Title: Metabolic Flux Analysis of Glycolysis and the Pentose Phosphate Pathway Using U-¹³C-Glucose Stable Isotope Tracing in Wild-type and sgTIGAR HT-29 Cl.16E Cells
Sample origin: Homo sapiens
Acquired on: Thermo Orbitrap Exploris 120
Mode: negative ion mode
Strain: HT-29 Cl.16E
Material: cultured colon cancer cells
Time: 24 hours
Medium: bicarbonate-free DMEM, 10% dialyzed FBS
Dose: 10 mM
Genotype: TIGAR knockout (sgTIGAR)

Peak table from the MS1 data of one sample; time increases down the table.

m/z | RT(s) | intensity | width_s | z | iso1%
423.1119 | 263 | 1.3e6 | 2 | - | -
130.0874 | 263 | 5.6e5 | 22 | - | -
1027.0130 | 263 | 3.3e5 | 2 | - | -
791.9819 | 264 | 6.9e5 | 6 | - | -
821.5039 | 264 | 4.9e5 | 3 | - | -
833.4851 | 264 | 3.8e5 | 3 | - | -
945.0088 | 264 | 4.3e5 | 3 | - | -
967.9678 | 264 | 3.8e5 | 5 | - | -
697.9975 | 264 | 2.2e5 | 4 | - | -
914.9864 | 264 | 6.5e5 | 5 | - | -
955.9876 | 264 | 5.6e5 | 4 | - | -
114.0561 | 264 | 3.9e5 | 14 | - | -
305.0790 | 264 | 2.9e5 | 7 | - | -
1004.9765 | 264 | 2.5e5 | 2 | - | -
803.9618 | 265 | 3.4e5 | 1 | - | -
956.4898 | 265 | 3.0e5 | 4 | - | -
1010.0361 | 265 | 2.9e5 | 3 | - | -
1000.9826 | 265 | 2.8e5 | 5 | - | -
223.0129 | 265 | 2.5e5 | 3 | - | -
910.9920 | 265 | 2.3e5 | 3 | - | -
164.0387 | 265 | 1.6e6 | 6 | - | -
873.9849 | 265 | 6.1e5 | 4 | - | -
885.9649 | 265 | 4.3e5 | 4 | - | -
328.0449 | 265 | 3.8e5 | 3 | - | -
792.4833 | 265 | 2.9e5 | 3 | 2 | 66
633.0012 | 265 | 2.4e5 | 2 | - | -
840.9700 | 265 | 2.3e5 | 5 | - | -
938.9480 | 265 | 2.2e5 | 2 | - | -
143.9914 | 265 | 1.3e6 | 6 | - | -
750.9801 | 265 | 5.4e5 | 8 | - | -
778.9923 | 265 | 2.8e5 | 8 | - | -
247.0451 | 265 | 2.1e5 | 2 | - | -
201.0255 | 266 | 1.4e6 | 11 | - | -
738.0602 | 266 | 5.2e5 | 4 | - | -
116.0717 | 266 | 4.3e5 | 13 | - | -
387.0430 | 266 | 4.2e5 | 3 | - | -
820.0634 | 266 | 3.5e5 | 4 | - | -
927.4682 | 266 | 3.1e5 | 3 | - | -
692.9906 | 266 | 2.8e5 | 1 | - | -
1016.9566 | 266 | 2.1e5 | 3 | - | -
832.9834 | 266 | 7.8e5 | 5 | 1 | 16
926.9670 | 266 | 6.9e5 | 6 | - | -
1008.9695 | 266 | 6.5e5 | 7 | - | -
492.0510 | 266 | 5.9e5 | 6 | 1 | 29
410.0479 | 266 | 4.4e5 | 6 | - | -
696.9891 | 266 | 2.9e5 | 7 | - | -
120.0316 | 266 | 2.6e5 | 58 | - | -
668.9771 | 266 | 2.5e5 | 2 | - | -
978.0246 | 266 | 2.2e5 | 3 | - | -
486.0066 | 266 | 2.1e5 | 3 | - | -
733.0129 | 266 | 2.1e5 | 4 | - | -
390.0006 | 266 | 6.4e5 | 10 | - | -
656.0569 | 266 | 5.2e5 | 5 | - | -
127.0013 | 266 | 5.2e5 | 4 | - | -
918.9795 | 266 | 3.5e5 | 7 | - | -
775.0788 | 266 | 3.0e5 | 2 | - | -
1009.4710 | 266 | 2.2e5 | 4 | - | -
902.0663 | 266 | 2.1e5 | 4 | - | -
74.0247 | 266 | 8.1e5 | 2 | - | -
672.9705 | 266 | 4.4e5 | 8 | - | -
574.0538 | 266 | 4.2e5 | 6 | - | -
915.9886 | 266 | 2.1e5 | 2 | - | -
709.9787 | 267 | 3.6e5 | 6 | - | -
307.9976 | 267 | 6.1e5 | 5 | - | -
844.9639 | 267 | 5.1e5 | 7 | - | -
836.9762 | 267 | 3.7e5 | 9 | - | -
751.4817 | 267 | 2.2e5 | 5 | - | -
569.0047 | 267 | 2.0e5 | 4 | - | -
91.0505 | 267 | 1.5e6 | 8 | - | -
860.9952 | 267 | 2.4e5 | 8 | - | -
799.9692 | 267 | 3.1e5 | 4 | - | -
143.9914 | 268 | 1.5e6 | 2 | - | -
979.9491 | 268 | 2.7e5 | 4 | - | -
249.0163 | 268 | 4.4e5 | 4 | - | -
754.9735 | 268 | 3.7e5 | 6 | - | -
856.9447 | 268 | 2.0e5 | 2 | - | -
85.0043 | 269 | 5.7e5 | 5 | - | -
762.9607 | 269 | 3.3e5 | 6 | - | -
259.0911 | 269 | 8.4e5 | 4 | 1 | 9
614.9860 | 269 | 2.1e5 | 5 | - | -
119.0170 | 269 | 1.0e6 | 5 | - | -
459.1944 | 269 | 4.4e5 | 3 | - | -
118.0412 | 269 | 3.8e5 | 2 | - | -
167.0657 | 270 | 4.7e5 | 6 | - | -
112.0517 | 270 | 4.6e5 | 5 | - | -
308.0576 | 270 | 2.1e5 | 2 | - | -
183.0605 | 270 | 3.5e5 | 1 | - | -
158.0344 | 270 | 3.3e5 | 1 | - | -
141.0141 | 270 | 2.1e5 | 1 | - | -
76.0314 | 271 | 1.5e6 | 1 | - | -
754.0103 | 271 | 2.8e5 | 2 | - | -
77.0154 | 271 | 2.2e5 | 2 | - | -
836.0138 | 271 | 2.1e5 | 2 | - | -
484.0401 | 271 | 5.1e5 | 2 | 1 | 16
566.0433 | 271 | 4.8e5 | 2 | 1 | 19
648.0462 | 271 | 4.2e5 | 1 | - | -
522.1900 | 271 | 3.8e5 | 4 | - | -
672.0075 | 271 | 3.3e5 | 1 | - | -
486.0468 | 271 | 2.1e5 | 2 | - | -
730.0496 | 271 | 2.0e5 | 1 | - | -
